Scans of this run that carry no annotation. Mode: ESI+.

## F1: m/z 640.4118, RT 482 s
{"peak_list": [[266.257, 3], [339.289, 58], [340.293, 76], [341.296, 58], [603.536, 6], [604.538, 19], [605.540, 100], [623.552, 17]]}

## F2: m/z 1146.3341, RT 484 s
{"peak_list": [[221.087, 1], [267.002, 1], [281.050, 3], [297.083, 1], [341.018, 3], [355.069, 11], [371.103, 10], [429.088, 10], [445.120, 8], [503.101, 3], [503.128, 1], [519.146, 2], [577.123, 1], [651.145, 1], [835.186, 1], [836.151, 1], [836.170, 1], [894.727, 1], [1095.250, 1], [1111.247, 2], [1111.291, 7], [1146.321, 100]]}

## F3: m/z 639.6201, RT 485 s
{"peak_list": [[265.253, 7], [266.256, 6], [313.274, 3], [314.278, 4], [339.288, 63], [340.292, 69], [366.309, 3], [602.612, 3], [603.534, 12], [604.536, 100], [605.566, 3], [605.955, 4], [606.151, 7], [606.518, 18], [622.547, 18]]}

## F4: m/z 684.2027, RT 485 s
{"peak_list": [[147.065, 1], [207.031, 2], [221.085, 4], [266.997, 1], [281.052, 3], [295.101, 1], [324.982, 1], [341.017, 15], [355.069, 9], [400.987, 2], [429.088, 26], [474.997, 1], [555.357, 1], [651.137, 1], [667.471, 2], [684.199, 100]]}

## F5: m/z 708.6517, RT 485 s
{"peak_list": [[88.077, 7], [88.089, 3], [88.113, 100], [495.263, 12], [551.326, 7], [607.385, 6], [607.406, 6], [648.451, 5], [663.453, 15], [663.487, 6], [673.599, 5]]}

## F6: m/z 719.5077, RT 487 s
{"peak_list": [[321.210, 68], [377.235, 9], [578.514, 6], [604.541, 7], [628.599, 4], [659.494, 100], [717.282, 5]]}

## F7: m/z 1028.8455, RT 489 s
{"peak_list": [[149.025, 7], [167.037, 4], [279.153, 7], [339.290, 15], [391.286, 81], [574.506, 4], [577.508, 4], [603.534, 100], [621.560, 4], [638.573, 62], [737.594, 7], [841.722, 3], [853.654, 8], [1011.740, 5], [1028.840, 24]]}

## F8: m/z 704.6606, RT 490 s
{"peak_list": [[59.064, 9], [184.074, 14], [185.076, 4], [262.258, 2], [563.484, 4], [628.612, 5], [645.604, 2], [646.589, 1], [669.569, 1], [669.624, 1], [687.549, 4], [704.666, 100]]}

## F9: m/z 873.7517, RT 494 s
{"peak_list": [[184.073, 21], [815.699, 100]]}

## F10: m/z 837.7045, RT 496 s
{"peak_list": [[654.614, 50], [778.607, 100]]}

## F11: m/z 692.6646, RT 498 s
{"peak_list": [[299.275, 4], [300.277, 5], [317.282, 6], [318.288, 7], [319.291, 5], [339.288, 30], [340.291, 51], [341.295, 28], [366.307, 4], [391.318, 15], [392.325, 36], [393.324, 29], [413.266, 7], [414.271, 10], [577.508, 6], [656.571, 4], [657.570, 100], [674.580, 4], [675.583, 90]]}

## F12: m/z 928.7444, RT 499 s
{"peak_list": [[184.073, 6], [870.693, 100], [928.738, 30]]}

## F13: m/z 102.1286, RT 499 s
{"peak_list": [[58.067, 4], [60.047, 55], [60.084, 27], [74.098, 2], [102.128, 100]]}

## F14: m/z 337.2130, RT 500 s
{"peak_list": [[59.064, 100], [254.142, 15], [279.094, 9], [337.214, 73]]}

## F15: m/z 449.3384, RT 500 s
{"peak_list": [[59.063, 62], [428.832, 15], [449.335, 100]]}

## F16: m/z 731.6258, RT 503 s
{"peak_list": [[59.063, 100], [184.074, 89], [185.077, 22], [329.225, 5], [341.304, 7], [590.610, 19], [630.613, 58], [671.514, 7], [671.534, 5], [671.561, 14]]}

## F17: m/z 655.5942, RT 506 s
{"peak_list": [[59.063, 9], [265.259, 6], [339.287, 13], [341.300, 8], [355.285, 34], [356.286, 31], [367.318, 20], [373.302, 7], [381.305, 36], [382.306, 49], [383.315, 46], [384.316, 52], [384.342, 7], [409.332, 21], [410.336, 34], [549.488, 22], [550.487, 100], [578.524, 7], [605.535, 8], [605.559, 11], [620.565, 9], [637.628, 40]]}

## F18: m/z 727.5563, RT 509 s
{"peak_list": [[645.539, 100], [686.462, 3]]}

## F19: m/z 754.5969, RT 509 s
{"peak_list": [[132.137, 5], [133.141, 3], [184.063, 3], [409.334, 17], [453.364, 5], [481.388, 9], [495.449, 5], [509.395, 3], [509.427, 7], [523.463, 8], [537.486, 6], [549.466, 4], [571.458, 13], [571.488, 8], [613.501, 3], [671.556, 7], [672.555, 100], [672.623, 12], [695.463, 18], [737.576, 6], [737.597, 4], [754.599, 35]]}

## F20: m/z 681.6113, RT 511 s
{"peak_list": [[59.063, 7], [381.299, 18], [382.304, 22], [409.331, 24], [410.334, 35], [440.205, 3], [495.265, 6], [496.267, 14], [552.329, 19], [575.502, 5], [576.505, 38], [607.388, 3], [608.393, 28], [664.457, 100]]}

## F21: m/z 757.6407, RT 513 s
{"peak_list": [[59.063, 5], [184.072, 7], [281.048, 6], [313.257, 3], [341.011, 3], [355.071, 5], [415.037, 4], [429.085, 5], [495.436, 6], [496.429, 3], [496.458, 4], [503.117, 7], [523.458, 3], [524.472, 10], [574.479, 3], [656.615, 5], [671.580, 3], [672.557, 11], [698.484, 3], [740.621, 2], [740.670, 4], [757.634, 100]]}

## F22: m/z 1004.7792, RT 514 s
{"peak_list": [[549.491, 3], [551.504, 4], [577.517, 94], [644.672, 3], [661.664, 7], [662.669, 11], [969.752, 9], [986.780, 22], [987.758, 6], [1004.772, 100]]}

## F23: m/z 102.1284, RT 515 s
{"peak_list": [[58.069, 6], [60.047, 66], [60.084, 28], [74.099, 3], [102.128, 100]]}

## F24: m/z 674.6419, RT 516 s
{"peak_list": [[262.252, 12], [264.267, 3], [290.283, 9], [638.624, 8], [656.635, 78], [674.634, 100]]}

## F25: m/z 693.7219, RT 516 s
{"peak_list": [[339.289, 19], [340.292, 20], [368.326, 3], [393.336, 16], [394.339, 20], [658.584, 100], [676.595, 19]]}

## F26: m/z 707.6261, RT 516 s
{"peak_list": [[59.063, 22], [263.239, 6], [264.241, 3], [381.296, 7], [382.302, 7], [407.314, 32], [408.316, 35], [409.328, 68], [410.334, 75], [435.347, 4], [436.353, 7], [574.485, 3], [601.502, 4], [601.524, 10], [602.520, 100], [606.618, 15], [630.624, 9], [631.617, 10], [644.646, 7], [648.623, 3], [690.570, 13]]}

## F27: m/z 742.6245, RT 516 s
{"peak_list": [[313.276, 2], [325.291, 2], [339.286, 4], [339.301, 2], [341.303, 4], [363.291, 3], [365.301, 6], [367.321, 5], [391.319, 5], [393.338, 2], [415.319, 2], [417.339, 3], [419.358, 4], [421.365, 8], [443.362, 3], [601.512, 15], [627.537, 4], [660.559, 3], [683.438, 2], [707.594, 46], [725.603, 62], [742.627, 100]]}

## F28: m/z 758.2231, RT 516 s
{"peak_list": [[147.065, 2], [184.072, 16], [207.035, 3], [221.085, 4], [281.054, 13], [295.112, 1], [326.952, 1], [326.971, 1], [339.302, 1], [341.016, 5], [355.068, 4], [415.036, 6], [429.093, 6], [474.993, 1], [476.308, 1], [503.102, 9], [519.134, 1], [624.622, 1], [673.611, 3], [696.542, 1], [756.122, 1], [758.213, 100]]}

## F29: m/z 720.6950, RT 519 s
{"peak_list": [[59.063, 7], [177.164, 1], [184.074, 1], [245.186, 1], [339.291, 1], [340.291, 2], [341.296, 1], [346.325, 1], [405.351, 1], [420.359, 2], [423.362, 7], [579.529, 4], [605.536, 2], [605.562, 2], [619.611, 1], [626.617, 1], [644.637, 4], [685.598, 5], [685.636, 1], [702.654, 1], [703.601, 7], [720.691, 100]]}

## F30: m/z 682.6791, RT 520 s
{"peak_list": [[59.063, 5], [339.286, 2], [340.293, 2], [382.331, 2], [383.314, 2], [383.335, 2], [496.267, 4], [497.271, 6], [552.326, 4], [553.336, 7], [608.401, 2], [609.395, 11], [619.628, 4], [647.580, 7], [647.608, 3], [665.459, 53], [665.580, 8], [682.673, 100]]}

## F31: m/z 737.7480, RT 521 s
{"peak_list": [[59.064, 3], [60.087, 1], [88.114, 18], [101.112, 1], [102.127, 8], [180.003, 2], [432.282, 2], [618.617, 11], [620.616, 2], [627.509, 1], [631.632, 2], [632.617, 5], [636.629, 5], [650.613, 2], [650.649, 10], [664.476, 2], [684.554, 2], [702.552, 2], [702.604, 2], [720.485, 1], [720.535, 1], [737.746, 100]]}

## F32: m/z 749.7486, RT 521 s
{"peak_list": [[88.113, 16], [102.130, 5], [184.076, 5], [264.264, 2], [349.251, 2], [408.373, 2], [431.333, 2], [630.613, 3], [632.597, 3], [644.628, 20], [648.628, 3], [648.654, 2], [650.647, 9], [662.618, 2], [662.651, 6], [663.450, 3], [689.551, 2], [708.368, 2], [714.672, 2], [731.578, 4], [747.349, 2], [749.746, 100]]}

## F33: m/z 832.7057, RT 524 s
{"peak_list": [[184.074, 3], [339.291, 2], [519.435, 2], [521.456, 4], [533.416, 6], [535.437, 6], [543.437, 2], [545.458, 4], [547.472, 13], [549.489, 10], [559.435, 2], [561.450, 14], [563.469, 10], [573.490, 7], [575.500, 14], [589.477, 2], [601.518, 1], [691.642, 5], [773.496, 1], [797.663, 21], [815.669, 4], [832.702, 100]]}

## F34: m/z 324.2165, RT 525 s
{"peak_list": [[86.100, 5], [93.031, 2], [149.022, 70], [181.062, 8], [205.088, 22], [223.104, 13], [241.165, 4], [279.093, 6], [279.159, 57], [282.150, 3], [289.176, 10], [307.172, 9], [307.261, 7], [324.220, 100]]}

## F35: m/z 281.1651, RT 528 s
{"peak_list": [[121.029, 3], [122.031, 3], [149.023, 58], [150.027, 85], [151.028, 100], [206.089, 5], [207.091, 18], [281.165, 25]]}

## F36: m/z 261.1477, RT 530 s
{"peak_list": [[98.973, 100], [98.980, 42], [99.981, 37], [139.999, 69], [141.004, 25], [142.036, 6], [158.994, 27], [159.033, 40], [160.002, 13], [160.034, 24], [201.062, 38], [201.068, 15], [202.005, 8], [226.150, 64], [242.923, 33]]}

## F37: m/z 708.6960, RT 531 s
{"peak_list": [[59.063, 10], [265.253, 3], [409.331, 100], [437.360, 14], [465.396, 3], [521.453, 3], [547.474, 3], [575.503, 10], [603.533, 56], [632.633, 3], [691.588, 5], [708.688, 56]]}

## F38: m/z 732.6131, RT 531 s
{"peak_list": [[184.072, 11], [205.196, 1], [271.243, 2], [289.253, 2], [339.289, 2], [409.331, 27], [433.329, 4], [463.379, 1], [627.535, 7], [647.550, 1], [672.629, 1], [674.629, 1], [697.573, 1], [697.618, 1], [715.589, 3], [715.630, 1], [732.606, 100]]}

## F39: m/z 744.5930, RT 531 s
{"peak_list": [[149.131, 2], [197.081, 31], [237.112, 3], [263.127, 2], [311.290, 2], [339.289, 13], [371.334, 4], [441.302, 2], [445.366, 11], [531.487, 2], [577.427, 2], [603.538, 14], [709.610, 40], [727.613, 58], [744.603, 100]]}

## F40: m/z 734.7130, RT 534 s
{"peak_list": [[59.063, 7], [184.073, 9], [409.331, 1], [435.358, 1], [437.363, 2], [463.382, 8], [465.392, 1], [491.409, 5], [493.413, 1], [517.437, 1], [519.438, 3], [547.479, 7], [573.490, 2], [615.627, 2], [632.638, 2], [633.638, 12], [658.644, 3], [699.606, 1], [699.635, 1], [717.583, 1], [717.636, 1], [734.708, 100]]}

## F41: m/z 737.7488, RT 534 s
{"peak_list": [[88.113, 27], [264.269, 4], [614.631, 2], [632.631, 21], [650.641, 8], [737.747, 100]]}

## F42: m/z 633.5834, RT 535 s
{"peak_list": [[252.268, 11], [253.272, 8], [264.268, 100], [265.272, 77], [282.279, 17], [283.282, 13], [369.392, 4], [603.622, 9], [615.626, 42]]}

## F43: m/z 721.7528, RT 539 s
{"peak_list": [[339.289, 19], [340.293, 14], [421.367, 16], [422.369, 24], [450.400, 4], [686.615, 100], [704.625, 13], [721.754, 5]]}

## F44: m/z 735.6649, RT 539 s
{"peak_list": [[59.062, 5], [184.073, 11], [409.330, 60], [410.334, 62], [435.348, 33], [436.352, 50], [437.364, 10], [438.365, 15], [463.382, 17], [464.380, 24], [466.403, 7], [491.417, 6], [492.416, 12], [520.443, 8], [547.469, 7], [548.475, 20], [602.524, 15], [629.555, 12], [630.551, 100], [634.647, 8], [718.598, 13], [718.619, 7]]}

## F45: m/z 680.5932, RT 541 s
{"peak_list": [[439.203, 5], [495.265, 19], [551.327, 23], [607.391, 33], [662.670, 32], [663.453, 100]]}

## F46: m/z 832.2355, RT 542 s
{"peak_list": [[184.074, 3], [221.082, 4], [267.000, 1], [281.051, 7], [341.018, 2], [355.069, 17], [415.030, 2], [429.087, 3], [503.108, 4], [533.416, 1], [547.460, 1], [549.478, 1], [561.445, 1], [573.482, 3], [575.508, 2], [577.125, 2], [649.524, 1], [772.590, 2], [772.618, 3], [815.651, 2], [815.680, 2], [832.239, 100]]}

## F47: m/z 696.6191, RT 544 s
{"peak_list": [[282.284, 2], [310.305, 1], [339.295, 1], [367.334, 2], [395.315, 2], [395.335, 1], [397.330, 21], [409.331, 4], [423.352, 21], [425.369, 2], [453.403, 1], [577.520, 19], [581.538, 2], [591.525, 6], [633.641, 1], [660.651, 1], [660.678, 1], [661.599, 12], [678.671, 23], [679.429, 2], [679.602, 4], [696.616, 100]]}

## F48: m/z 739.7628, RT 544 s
{"peak_list": [[59.064, 1], [88.113, 23], [431.327, 1], [634.646, 7], [648.644, 1], [651.531, 2], [652.653, 12], [657.636, 1], [704.542, 1], [737.211, 1], [739.761, 100]]}

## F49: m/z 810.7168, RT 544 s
{"peak_list": [[184.073, 8], [313.275, 4], [432.351, 2], [493.425, 2], [495.436, 3], [519.439, 4], [521.453, 6], [523.471, 23], [537.449, 33], [539.448, 2], [549.486, 18], [551.500, 31], [565.483, 22], [577.518, 14], [593.513, 4], [605.551, 2], [627.534, 2], [750.626, 10], [751.516, 2], [775.682, 2], [793.695, 6], [810.710, 100]]}

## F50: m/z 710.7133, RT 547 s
{"peak_list": [[59.063, 9], [410.367, 3], [411.344, 22], [423.361, 5], [437.360, 10], [439.375, 59], [465.391, 59], [467.405, 17], [493.422, 100], [521.452, 62], [549.492, 9], [675.610, 28], [693.620, 4], [710.704, 88]]}

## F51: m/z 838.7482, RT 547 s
{"peak_list": [[521.455, 25], [523.470, 6], [547.470, 23], [549.485, 100], [551.498, 10], [565.476, 3], [575.501, 15], [577.516, 12], [803.705, 21], [821.718, 17], [838.742, 54]]}

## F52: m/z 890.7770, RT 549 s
{"peak_list": [[573.486, 38], [575.501, 32], [591.488, 4], [601.518, 38], [603.531, 10], [605.534, 4], [837.732, 9], [855.739, 100], [873.750, 9], [890.773, 70]]}

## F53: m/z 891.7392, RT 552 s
{"peak_list": [[573.484, 16], [574.490, 32], [575.503, 13], [576.506, 24], [601.517, 11], [602.521, 25], [603.531, 6], [604.538, 14], [838.735, 10], [856.744, 100], [874.754, 10]]}

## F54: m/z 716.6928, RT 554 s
{"peak_list": [[59.063, 17], [348.362, 1], [367.341, 1], [369.344, 1], [575.499, 3], [601.524, 2], [699.585, 2], [714.419, 1], [716.687, 100]]}

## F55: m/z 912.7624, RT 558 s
{"peak_list": [[339.288, 2], [563.466, 1], [573.483, 2], [575.503, 7], [577.515, 3], [589.479, 13], [591.496, 3], [595.465, 1], [597.484, 1], [599.495, 2], [601.512, 4], [603.528, 2], [613.478, 10], [615.495, 4], [617.508, 1], [625.510, 3], [627.529, 7], [641.512, 3], [859.716, 1], [877.723, 16], [895.735, 13], [912.753, 100]]}

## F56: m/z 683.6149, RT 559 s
{"peak_list": [[201.155, 2], [365.320, 6], [366.326, 11], [367.334, 10], [368.336, 13], [369.355, 3], [383.320, 10], [383.338, 13], [384.335, 28], [385.343, 19], [386.352, 20], [497.297, 3], [554.346, 6], [648.565, 5], [648.618, 3], [665.623, 3], [665.677, 8], [666.468, 32], [666.586, 62], [683.623, 100]]}

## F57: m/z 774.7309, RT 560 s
{"peak_list": [[184.074, 3], [236.237, 5], [264.269, 15], [474.470, 7], [502.493, 9], [503.406, 5], [505.426, 5], [519.436, 4], [520.507, 9], [522.524, 13], [540.535, 3], [756.719, 100], [774.724, 72]]}

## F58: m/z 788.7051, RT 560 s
{"peak_list": [[184.074, 72], [185.077, 5], [311.257, 13], [489.396, 9], [491.411, 65], [493.424, 8], [506.459, 34], [508.474, 11], [517.425, 100], [519.439, 83], [532.472, 7], [534.485, 32], [545.453, 98], [546.454, 5], [547.470, 92], [573.489, 45], [575.504, 6], [599.494, 4], [603.534, 5], [753.637, 5], [771.650, 27], [786.166, 5]]}

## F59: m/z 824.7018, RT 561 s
{"peak_list": [[264.269, 13], [479.409, 5], [502.500, 13], [523.454, 5], [523.483, 4], [525.412, 5], [537.432, 4], [537.480, 20], [549.482, 14], [550.486, 20], [551.472, 100], [552.506, 23], [565.481, 14], [565.514, 9], [573.481, 3], [577.516, 45], [579.502, 10], [765.543, 4], [806.736, 71], [807.675, 6], [807.710, 4]]}

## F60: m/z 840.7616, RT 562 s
{"peak_list": [[521.452, 6], [523.469, 4], [549.485, 94], [551.501, 100], [553.509, 4], [566.487, 3], [567.487, 9], [577.520, 4], [578.519, 4], [579.526, 11], [805.721, 18], [823.731, 22], [840.757, 65]]}

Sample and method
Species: Homo sapiens
Treatment: BSA-oleic acid
Dose: 200 uM
Medium: delipidated serum DMEM
Method: positive mode QTOF
Genotype: LOC antisense knockdown
Time: 24 hours
Strain: HuH-7_Lok
Material: cells
Title: Metabolomics Workbench ST000680 - GNPS - Functional genomics study on Non Alcoholic fatty liver disease (NAFLD) - part III
Repository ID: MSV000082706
